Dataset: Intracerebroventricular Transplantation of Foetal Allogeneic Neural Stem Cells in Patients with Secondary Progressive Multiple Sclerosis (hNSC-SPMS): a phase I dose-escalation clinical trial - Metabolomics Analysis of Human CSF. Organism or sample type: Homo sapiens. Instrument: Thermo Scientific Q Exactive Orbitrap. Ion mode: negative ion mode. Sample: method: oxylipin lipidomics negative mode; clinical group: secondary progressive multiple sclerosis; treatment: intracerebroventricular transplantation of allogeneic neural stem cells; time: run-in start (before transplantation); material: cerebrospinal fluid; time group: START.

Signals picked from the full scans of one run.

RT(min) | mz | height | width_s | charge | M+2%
1.08 | 789.1460 | 4.0e4 | 6 | 1 | -
1.08 | 216.1239 | 4.0e4 | 144 | - | -
1.08 | 567.0891 | 3.9e4 | 13 | - | -
1.08 | 283.2647 | 3.6e4 | 38 | - | -
1.08 | 125.0597 | 3.5e4 | 3 | - | -
1.08 | 389.0058 | 3.2e4 | 3 | - | -
1.08 | 181.8969 | 2.9e4 | 6 | - | -
1.08 | 132.0657 | 2.8e4 | 3 | - | -
1.08 | 150.0120 | 2.8e4 | 3 | - | -
1.08 | 285.0656 | 2.7e4 | 4 | - | -
1.08 | 447.0830 | 2.5e4 | 8 | - | -
1.08 | 181.0977 | 7.9e4 | 72 | - | -
1.08 | 179.0820 | 7.8e4 | 66 | - | -
1.08 | 441.9352 | 5.6e4 | 4 | - | -
1.08 | 331.0650 | 4.9e4 | 3 | - | -
1.08 | 353.0471 | 4.6e4 | 3 | - | -
1.08 | 157.0611 | 4.6e4 | 66 | - | -
1.08 | 315.0016 | 4.5e4 | 4 | - | -
1.08 | 211.9467 | 4.4e4 | 3 | - | -
1.08 | 241.9206 | 4.2e4 | 3 | - | -
1.08 | 210.9484 | 4.0e4 | 4 | - | -
1.08 | 251.9495 | 4.0e4 | 4 | - | -
1.08 | 127.0390 | 3.9e4 | 109 | - | -
1.08 | 226.0240 | 3.9e4 | 34 | - | -
1.08 | 242.0555 | 3.9e4 | 16 | - | -
1.08 | 383.0470 | 3.0e4 | 1 | - | -
1.08 | 155.0706 | 2.8e4 | 28 | - | -
1.09 | 361.9947 | 2.8e5 | 4 | 1 | -
1.09 | 237.0145 | 1.7e5 | 4 | - | -
1.09 | 206.9513 | 1.4e5 | 4 | - | -
1.09 | 209.9496 | 1.4e5 | 4 | - | -
1.09 | 216.9803 | 1.1e5 | 4 | - | -
1.09 | 175.9883 | 1.0e5 | 4 | - | -
1.09 | 237.0051 | 9.1e4 | 4 | - | -
1.09 | 579.1799 | 8.9e4 | 3 | 1 | -
1.09 | 315.0601 | 8.8e4 | 3 | - | -
1.09 | 219.9786 | 8.3e4 | 4 | - | -
1.09 | 325.0885 | 7.5e4 | 3 | - | -
1.09 | 201.0775 | 6.8e4 | 22 | - | -
1.09 | 318.0048 | 5.8e4 | 4 | - | -
1.09 | 451.9644 | 5.7e4 | 5 | - | -
1.09 | 253.0308 | 5.6e4 | 4 | - | -
1.09 | 145.9298 | 5.4e4 | 9 | - | -
1.09 | 199.9778 | 5.4e4 | 4 | - | -
1.09 | 321.0183 | 5.3e4 | 4 | - | -
1.09 | 205.0296 | 4.9e4 | 4 | - | -
1.09 | 274.0151 | 4.5e4 | 3 | - | -
1.09 | 319.0713 | 4.1e4 | 2 | - | -
1.09 | 262.9458 | 4.0e4 | 25 | - | -
1.09 | 238.9819 | 3.1e4 | 3 | - | -
1.09 | 143.0340 | 3.0e4 | 3 | - | -
1.09 | 243.9178 | 3.0e4 | 2 | - | -
1.09 | 149.0348 | 2.5e4 | 10 | - | -
1.10 | 288.0306 | 2.3e5 | 3 | - | -
1.10 | 247.0137 | 2.1e5 | 4 | - | -
1.10 | 261.9784 | 9.8e4 | 4 | - | -
1.10 | 112.0392 | 7.3e4 | 83 | - | -
1.10 | 291.0396 | 7.3e4 | 3 | - | -
1.10 | 227.0535 | 6.9e4 | 4 | - | -
1.10 | 259.0769 | 5.0e4 | 2 | - | -
1.10 | 168.1022 | 4.8e4 | 143 | - | -
1.10 | 292.0365 | 4.0e4 | 1 | - | -
1.10 | 287.9665 | 3.9e4 | 3 | - | -
1.10 | 209.0929 | 3.8e4 | 58 | - | -
1.10 | 316.0751 | 3.6e4 | 23 | - | -
1.10 | 127.0138 | 3.6e4 | 99 | - | -
1.10 | 141.0548 | 3.1e4 | 31 | - | -
1.10 | 218.1045 | 3.0e4 | 11 | - | -
1.10 | 286.9694 | 3.0e4 | 8 | - | -
1.10 | 122.0237 | 2.8e4 | 50 | - | -
1.10 | 140.0108 | 2.6e4 | 1 | - | -
1.10 | 231.0362 | 2.6e4 | 3 | - | -
1.10 | 259.9991 | 1.1e5 | 4 | - | -
1.10 | 172.9902 | 1.1e5 | 5 | - | -
1.10 | 236.9848 | 7.9e4 | 4 | - | -
1.10 | 265.0630 | 6.7e4 | 4 | - | -
1.10 | 169.0612 | 4.8e4 | 66 | - | -
1.10 | 207.0251 | 4.8e4 | 3 | - | -
1.10 | 202.0330 | 4.5e4 | 3 | - | -
1.10 | 154.0501 | 3.9e4 | 75 | - | -
1.10 | 232.1092 | 3.7e4 | 61 | - | -
1.10 | 207.1136 | 3.7e4 | 71 | - | -
1.10 | 393.0764 | 3.6e4 | 2 | - | -
1.10 | 208.9481 | 3.3e4 | 2 | - | -
1.10 | 213.0775 | 2.9e4 | 18 | - | -
1.10 | 233.0246 | 2.5e4 | 3 | - | -
1.10 | 125.8987 | 2.4e4 | 9 | - | -
1.11 | 269.1009 | 5.5e4 | 4 | - | -
1.11 | 158.0716 | 3.8e4 | 59 | - | -
1.11 | 136.0394 | 3.2e4 | 73 | - | -
1.11 | 177.0399 | 2.8e4 | 13 | - | -
1.11 | 215.1287 | 2.8e4 | 35 | - | -
1.12 | 249.1358 | 3.3e4 | 63 | - | -
1.12 | 248.1407 | 3.2e4 | 9 | - | -
1.12 | 232.1203 | 3.2e4 | 18 | - | -
1.12 | 198.0781 | 2.9e4 | 23 | - | -
1.12 | 228.0890 | 2.6e4 | 5 | - | -
1.12 | 147.0555 | 7.2e4 | 68 | - | -
1.12 | 241.1195 | 4.7e4 | 61 | - | -
1.12 | 137.0234 | 3.4e4 | 118 | - | -
1.12 | 245.9834 | 2.6e4 | 4 | - | -
1.13 | 297.2439 | 4.6e4 | 38 | - | -
1.13 | 179.0931 | 4.2e4 | 65 | - | -
1.13 | 171.9461 | 2.7e4 | 18 | - | -
1.13 | 285.0657 | 2.5e4 | 3 | - | -
1.13 | 131.0354 | 1.2e5 | 5 | - | -
1.13 | 154.0865 | 6.4e4 | 148 | - | -
1.13 | 116.0342 | 3.0e4 | 55 | - | -
1.14 | 150.0120 | 2.9e4 | 14 | - | -
1.14 | 108.0555 | 2.7e4 | 6 | - | -
1.14 | 242.1047 | 2.4e4 | 3 | - | -
1.15 | 186.1131 | 3.1e4 | 4 | - | -
1.15 | 274.1315 | 2.1e4 | 5 | - | -
1.15 | 263.1041 | 1.2e5 | 5 | - | -
1.15 | 195.8105 | 3.5e4 | 19 | - | -
1.15 | 139.9071 | 3.2e4 | 67 | - | -
1.15 | 127.8726 | 2.2e4 | 5 | - | -
1.16 | 186.9290 | 4.6e4 | 43 | - | -
1.16 | 174.0772 | 2.5e4 | 10 | - | -
1.16 | 165.0187 | 2.6e4 | 6 | - | -
1.16 | 141.0296 | 2.6e4 | 17 | - | -
1.17 | 118.0498 | 6.3e4 | 64 | - | -
1.17 | 187.0138 | 5.6e4 | 11 | - | -
1.17 | 223.1199 | 2.4e4 | 7 | - | -
1.17 | 129.0295 | 2.3e4 | 4 | - | -
1.17 | 137.0459 | 2.1e4 | 3 | - | -
1.18 | 244.9978 | 3.3e4 | 3 | - | -
1.18 | 397.8889 | 3.0e4 | 23 | - | -
1.18 | 135.0666 | 2.7e4 | 22 | - | -
1.18 | 241.1095 | 2.1e4 | 4 | - | -
1.18 | 131.0352 | 1.1e5 | 3 | - | -
1.18 | 130.0580 | 7.4e4 | 12 | - | -
1.18 | 123.9454 | 2.9e4 | 43 | - | -
1.18 | 143.0340 | 2.4e4 | 10 | - | -
1.19 | 170.8326 | 2.6e4 | 7 | - | -
1.19 | 194.9238 | 2.2e4 | 3 | - | -
1.19 | 241.2172 | 2.0e4 | 4 | - | -
1.19 | 186.8650 | 2.0e4 | 3 | - | -
1.20 | 117.0447 | 2.4e4 | 20 | - | -
1.20 | 181.0613 | 2.0e4 | 3 | - | -
1.21 | 225.0075 | 2.5e5 | 7 | - | -
1.21 | 197.0427 | 8.4e4 | 11 | - | -
1.21 | 129.0450 | 2.5e4 | 4 | - | -
1.21 | 122.0712 | 2.5e4 | 8 | - | -
1.21 | 275.1517 | 2.2e4 | 4 | - | -
1.21 | 175.0870 | 2.0e4 | 2 | - | -
1.22 | 227.0040 | 2.6e4 | 3 | - | -
1.22 | 226.0068 | 3.7e4 | 6 | - | -
1.22 | 365.8884 | 2.7e4 | 19 | - | -
1.23 | 256.1305 | 2.5e4 | 5 | - | -
1.23 | 243.1604 | 2.5e4 | 2 | - | -
1.23 | 647.1303 | 2.2e4 | 2 | - | -
1.23 | 126.8799 | 2.0e4 | 8 | - | -
1.23 | 189.1127 | 2.0e4 | 2 | - | -
1.24 | 241.0694 | 4.2e4 | 11 | - | -
1.24 | 112.9980 | 2.9e4 | 82 | - | -
1.24 | 136.9314 | 2.9e4 | 40 | - | -
1.24 | 125.8985 | 2.5e4 | 12 | - | -
1.24 | 121.0589 | 2.1e4 | 2 | - | -
1.24 | 254.9267 | 3.3e4 | 30 | - | -
1.24 | 329.9013 | 3.1e4 | 62 | - | -
1.24 | 423.9329 | 2.7e4 | 13 | - | -
1.24 | 183.1021 | 2.5e4 | 5 | - | -
1.24 | 259.0141 | 2.4e4 | 7 | - | -
1.24 | 661.9980 | 2.3e4 | 2 | - | -
1.24 | 325.8880 | 2.2e4 | 6 | - | -
1.25 | 587.9789 | 3.4e4 | 21 | - | -
1.25 | 660.0011 | 2.7e4 | 14 | - | -
1.25 | 179.0708 | 2.2e4 | 21 | - | -
1.25 | 335.9608 | 2.2e4 | 6 | - | -
1.26 | 136.9089 | 3.4e4 | 47 | - | -
1.26 | 199.8046 | 2.2e4 | 5 | - | -
1.27 | 197.9019 | 3.3e4 | 50 | - | -
1.27 | 163.0507 | 2.2e4 | 13 | - | -
1.27 | 245.9834 | 2.1e4 | 8 | - | -
1.28 | 584.1392 | 2.3e4 | 3 | - | -
1.29 | 131.0352 | 9.8e4 | 5 | - | -
1.30 | 222.1247 | 5.1e4 | 67 | - | -
1.30 | 297.9012 | 2.9e4 | 21 | - | -
1.30 | 169.0863 | 2.8e4 | 26 | - | -
1.30 | 175.0870 | 2.5e4 | 20 | - | -
1.30 | 186.8650 | 2.3e4 | 5 | - | -
1.31 | 205.8394 | 3.0e4 | 14 | - | -
1.31 | 190.9493 | 2.3e4 | 17 | - | -
1.31 | 243.0848 | 2.2e4 | 2 | - | -
1.32 | 199.0580 | 3.9e4 | 7 | - | -
1.32 | 205.0727 | 2.3e4 | 4 | - | -
1.32 | 132.0737 | 2.1e4 | 6 | - | -
1.32 | 156.9985 | 2.1e4 | 16 | - | -
1.33 | 131.0352 | 8.3e4 | 4 | - | -
1.33 | 186.1130 | 3.7e4 | 8 | - | -
1.33 | 189.0296 | 2.4e4 | 5 | - | -
1.33 | 225.8973 | 3.3e4 | 20 | - | -
1.33 | 596.0108 | 2.8e4 | 13 | - | -
1.34 | 152.9777 | 5.4e4 | 70 | - | -
1.34 | 154.0977 | 4.3e4 | 68 | - | -
1.34 | 229.8743 | 2.5e4 | 18 | - | -
1.34 | 156.0770 | 2.1e4 | 9 | - | -
1.35 | 121.0589 | 2.1e4 | 8 | - | -
1.35 | 251.1153 | 2.1e4 | 8 | - | -
1.35 | 179.9357 | 9.1e4 | 53 | - | -
1.35 | 184.0974 | 3.1e4 | 61 | - | -
1.35 | 239.1402 | 2.1e4 | 4 | - | -
1.35 | 218.1045 | 2.1e4 | 5 | - | -
1.36 | 196.8943 | 3.8e4 | 80 | - | -
1.36 | 129.0295 | 2.1e4 | 9 | - | -
1.37 | 152.0708 | 3.6e4 | 68 | - | -
1.38 | 213.1242 | 2.5e4 | 31 | - | -
1.38 | 198.9360 | 2.1e4 | 5 | - | -
1.39 | 363.8909 | 2.1e4 | 8 | - | -
1.39 | 238.9317 | 2.0e4 | 3 | - | -
1.39 | 281.9503 | 2.8e4 | 17 | - | -
1.39 | 252.1356 | 2.4e4 | 37 | - | -
1.39 | 216.8535 | 2.2e4 | 6 | - | -
1.40 | 124.0393 | 6.6e4 | 66 | - | -
1.40 | 206.9724 | 4.1e4 | 62 | - | -
1.40 | 255.1353 | 3.6e4 | 59 | - | -
1.40 | 210.1245 | 3.3e4 | 53 | - | -
1.40 | 189.0076 | 3.2e4 | 22 | - | -
1.41 | 143.0453 | 9.8e4 | 73 | - | -
1.41 | 183.1133 | 5.8e4 | 70 | - | -
1.41 | 233.9467 | 4.3e4 | 61 | - | -
1.41 | 182.0817 | 4.0e4 | 84 | - | -
1.41 | 187.9412 | 2.3e4 | 15 | - | -
1.41 | 391.0733 | 2.2e4 | 7 | - | -
1.41 | 264.1357 | 2.0e4 | 5 | - | -
1.41 | 144.9584 | 4.1e4 | 61 | - | -
1.41 | 209.1292 | 3.4e4 | 54 | - | -
1.41 | 207.8365 | 2.9e4 | 14 | - | -
1.41 | 309.8568 | 2.4e4 | 5 | - | -
1.41 | 176.9979 | 2.3e4 | 22 | - | -
1.41 | 237.1246 | 2.2e4 | 3 | - | -
1.41 | 219.8453 | 2.1e4 | 2 | - | -
1.42 | 263.1518 | 2.3e4 | 21 | - | -
1.42 | 213.0777 | 2.3e4 | 3 | - | -
1.42 | 221.1294 | 2.2e4 | 9 | - | -
1.43 | 164.9563 | 5.4e4 | 76 | - | -
1.43 | 114.9351 | 4.9e4 | 59 | - | -
1.43 | 140.0819 | 3.2e4 | 65 | - | -
1.43 | 249.9784 | 3.2e4 | 28 | - | -
1.43 | 139.0867 | 2.8e4 | 66 | - | -
1.43 | 241.8922 | 2.2e4 | 10 | - | -
1.43 | 258.9788 | 2.2e4 | 3 | - | -
1.43 | 118.9651 | 2.0e4 | 9 | - | -
1.43 | 178.9772 | 1.6e5 | 69 | - | -
1.43 | 150.9820 | 3.8e4 | 47 | - | -
1.43 | 250.1563 | 2.1e4 | 6 | - | -
1.44 | 190.9279 | 1.2e5 | 59 | - | -
1.44 | 285.0656 | 2.2e4 | 7 | - | -
1.44 | 146.9377 | 1.4e5 | 68 | - | -
1.44 | 125.8989 | 2.3e4 | 11 | - | -
1.45 | 146.0814 | 4.0e4 | 57 | - | -
1.45 | 138.0744 | 2.0e4 | 4 | - | -
1.46 | 225.1243 | 3.1e4 | 62 | - | -
1.46 | 172.0973 | 3.2e4 | 33 | - | -
1.46 | 198.9360 | 2.6e4 | 4 | - | -
1.47 | 229.0688 | 2.5e4 | 16 | - | -
1.48 | 136.8929 | 3.2e4 | 4 | - | -
1.48 | 293.8824 | 2.3e4 | 4 | - | -
1.48 | 239.1402 | 2.0e4 | 9 | - | -
1.48 | 411.9591 | 1.5e5 | 6 | - | -
1.48 | 311.9431 | 1.3e5 | 6 | - | -
1.48 | 291.8849 | 4.7e4 | 8 | - | -
1.48 | 403.9723 | 3.5e4 | 6 | - | -
1.48 | 329.8591 | 2.9e4 | 7 | - | -
1.48 | 347.9198 | 2.2e4 | 4 | - | -
1.48 | 337.8910 | 2.2e4 | 4 | - | -
1.48 | 175.9589 | 2.2e4 | 10 | - | -
1.49 | 329.9536 | 1.2e5 | 5 | - | -
1.49 | 312.9512 | 9.5e4 | 5 | - | -
1.49 | 357.9486 | 5.8e4 | 6 | - | -
1.49 | 302.9959 | 4.3e4 | 6 | - | -
1.49 | 345.9404 | 2.2e4 | 3 | - | -
1.49 | 307.9480 | 2.2e4 | 4 | - | -
1.50 | 167.0195 | 8.2e4 | 7 | - | -
1.50 | 301.9142 | 5.4e4 | 6 | - | -
1.50 | 300.9996 | 5.1e4 | 5 | - | -
1.50 | 170.0928 | 5.1e4 | 62 | - | -
1.50 | 355.9692 | 4.8e4 | 6 | - | -
1.50 | 327.8622 | 3.6e4 | 7 | - | -
1.50 | 284.9557 | 2.1e4 | 3 | - | -
1.50 | 213.0254 | 1.5e5 | 6 | - | -
1.50 | 315.9490 | 3.6e4 | 5 | - | -
1.50 | 479.9707 | 3.5e4 | 4 | - | -
1.50 | 170.0816 | 2.9e4 | 43 | - | -
1.50 | 412.9606 | 2.7e4 | 4 | - | -
1.50 | 131.0432 | 2.2e4 | 5 | - | -
1.50 | 169.0504 | 2.1e4 | 4 | - | -
1.51 | 255.9529 | 3.4e4 | 5 | - | -
1.51 | 136.8935 | 3.3e4 | 9 | - | -
1.51 | 283.9481 | 3.3e4 | 6 | - | -
1.51 | 248.1407 | 3.2e4 | 58 | - | -
1.51 | 207.1248 | 2.6e4 | 42 | - | -
1.51 | 328.9952 | 2.4e4 | 5 | - | -
1.52 | 188.9487 | 3.6e4 | 62 | - | -
1.52 | 182.0929 | 8.4e4 | 67 | - | -
1.52 | 156.0658 | 4.4e4 | 62 | - | -
1.52 | 273.1360 | 2.3e4 | 17 | - | -
1.53 | 163.0869 | 7.9e4 | 68 | - | -
1.53 | 128.0706 | 3.5e4 | 75 | - | -
1.53 | 246.1250 | 2.3e4 | 30 | - | -
1.54 | 126.0550 | 1.6e5 | 73 | - | -
1.54 | 111.0552 | 6.2e4 | 68 | - | -
1.54 | 132.0445 | 2.6e4 | 56 | - | -
1.54 | 500.0908 | 2.1e4 | 6 | - | -
1.54 | 196.9715 | 2.0e4 | 3 | - | -
1.55 | 155.0818 | 1.6e5 | 68 | - | -
1.55 | 250.1200 | 2.6e4 | 31 | - | -
1.55 | 155.0705 | 2.4e4 | 12 | - | -
1.55 | 177.1027 | 2.3e4 | 28 | - | -
1.55 | 184.1086 | 2.0e4 | 4 | - | -
1.56 | 447.0830 | 2.0e4 | 2 | - | -
1.56 | 224.1039 | 3.8e4 | 62 | - | -
1.56 | 175.9589 | 2.1e4 | 2 | - | -
1.56 | 187.9412 | 2.1e4 | 9 | - | -
1.56 | 198.9360 | 2.0e4 | 14 | - | -
1.57 | 397.8888 | 2.0e4 | 6 | - | -
1.58 | 168.0771 | 7.4e4 | 66 | - | -
1.58 | 273.1361 | 2.1e4 | 2 | - | -
1.59 | 199.0580 | 4.0e4 | 8 | - | -
1.59 | 202.1081 | 3.4e4 | 60 | - | -
1.59 | 238.1198 | 2.7e4 | 43 | - | -
1.60 | 207.9309 | 1.6e5 | 59 | - | -
1.60 | 151.0868 | 6.0e4 | 71 | - | -
1.60 | 143.0816 | 3.9e4 | 59 | - | -
1.60 | 189.0296 | 2.6e4 | 5 | - | -
1.60 | 216.8535 | 2.2e4 | 4 | - | -
1.60 | 243.0846 | 2.1e4 | 3 | - | -
1.60 | 155.9506 | 2.1e4 | 8 | - | -
1.60 | 159.0557 | 2.0e4 | 3 | - | -
1.60 | 181.0613 | 2.5e4 | 32 | - | -
1.61 | 193.0978 | 4.3e4 | 67 | - | -
1.61 | 226.0240 | 2.4e4 | 9 | - | -
1.61 | 180.1136 | 2.2e4 | 23 | - | -
1.61 | 447.0829 | 2.1e4 | 6 | - | -
1.62 | 208.1089 | 8.2e4 | 62 | - | -
1.62 | 132.0736 | 3.8e4 | 9 | - | -
1.62 | 225.8972 | 2.5e4 | 19 | - | -
1.62 | 387.0979 | 2.4e4 | 6 | - | -
1.62 | 181.0723 | 2.1e4 | 7 | - | -
1.62 | 137.0710 | 2.1e5 | 73 | - | -
1.62 | 151.0504 | 1.4e5 | 68 | - | -
1.62 | 141.0660 | 9.6e4 | 73 | - | -
1.62 | 108.0443 | 7.4e4 | 68 | - | -
1.62 | 179.0708 | 2.3e4 | 13 | - | -
1.62 | 196.0724 | 2.3e4 | 23 | - | -
1.62 | 285.0656 | 2.2e4 | 9 | - | -
1.62 | 447.0647 | 2.0e4 | 2 | - | -
1.62 | 369.9607 | 2.0e4 | 4 | - | -
1.63 | 198.0881 | 4.8e4 | 64 | - | -
1.63 | 141.0296 | 3.5e4 | 37 | - | -
1.63 | 258.1363 | 2.4e4 | 3 | - | -
1.64 | 209.1042 | 3.6e4 | 52 | - | -
1.64 | 194.0931 | 1.2e5 | 65 | - | -
1.64 | 171.0768 | 4.4e4 | 64 | - | -
1.64 | 197.8075 | 2.6e4 | 14 | - | -
1.64 | 256.1305 | 2.3e4 | 32 | - | -
1.65 | 231.9676 | 3.8e4 | 55 | - | -
1.65 | 199.1084 | 2.4e4 | 32 | - | -
1.65 | 237.1358 | 2.0e4 | 6 | - | -
1.66 | 187.0065 | 1.7e5 | 10 | - | -
1.66 | 183.9123 | 4.0e4 | 43 | - | -
1.67 | 223.1198 | 2.9e4 | 42 | - | -
1.67 | 135.0190 | 2.2e4 | 7 | - | -
1.67 | 163.0506 | 2.8e4 | 24 | - | -
1.67 | 205.8394 | 2.2e4 | 7 | - | -
1.68 | 167.0819 | 1.1e5 | 65 | - | -
1.68 | 207.8365 | 2.1e4 | 10 | - | -
1.69 | 192.0774 | 6.9e4 | 65 | - | -
1.69 | 257.9138 | 3.1e4 | 54 | - | -
1.69 | 236.1042 | 4.2e4 | 63 | - | -
1.69 | 191.0821 | 4.0e4 | 63 | - | -
1.69 | 309.8568 | 2.6e4 | 23 | - | -
1.69 | 248.1154 | 2.3e4 | 13 | - | -
1.69 | 129.0295 | 2.3e4 | 13 | - | -
1.69 | 213.0882 | 2.3e4 | 7 | - | -
1.70 | 102.9475 | 5.0e4 | 65 | - | -
1.70 | 210.0882 | 3.7e4 | 63 | - | -
1.70 | 585.9819 | 3.3e4 | 35 | - | -
1.70 | 132.0656 | 3.1e4 | 45 | - | -
1.70 | 587.9790 | 3.0e4 | 20 | - | -
1.70 | 151.0697 | 2.8e4 | 52 | - | -
1.70 | 122.0600 | 2.5e4 | 40 | - | -
1.70 | 208.0725 | 2.5e4 | 8 | - | -
1.70 | 159.0557 | 2.1e4 | 10 | - | -
1.70 | 316.0754 | 2.1e4 | 7 | - | -
1.70 | 258.9790 | 2.0e4 | 6 | - | -
1.71 | 138.0551 | 1.3e5 | 69 | - | -
1.71 | 307.8562 | 3.6e4 | 39 | - | -
1.71 | 149.0348 | 3.3e4 | 31 | - | -
1.71 | 172.0510 | 2.8e4 | 28 | - | -
1.71 | 202.9645 | 2.1e4 | 6 | - | -
1.71 | 218.9470 | 2.0e4 | 4 | - | -
1.71 | 153.0661 | 1.0e5 | 69 | - | -
1.71 | 195.0883 | 2.8e4 | 31 | - | -
1.72 | 218.0934 | 4.1e4 | 63 | - | -
1.72 | 177.0663 | 3.9e4 | 64 | - | -
1.72 | 151.0392 | 3.5e4 | 15 | - | -
1.72 | 138.0299 | 3.5e4 | 30 | - | -
1.72 | 191.0568 | 3.3e4 | 27 | - | -
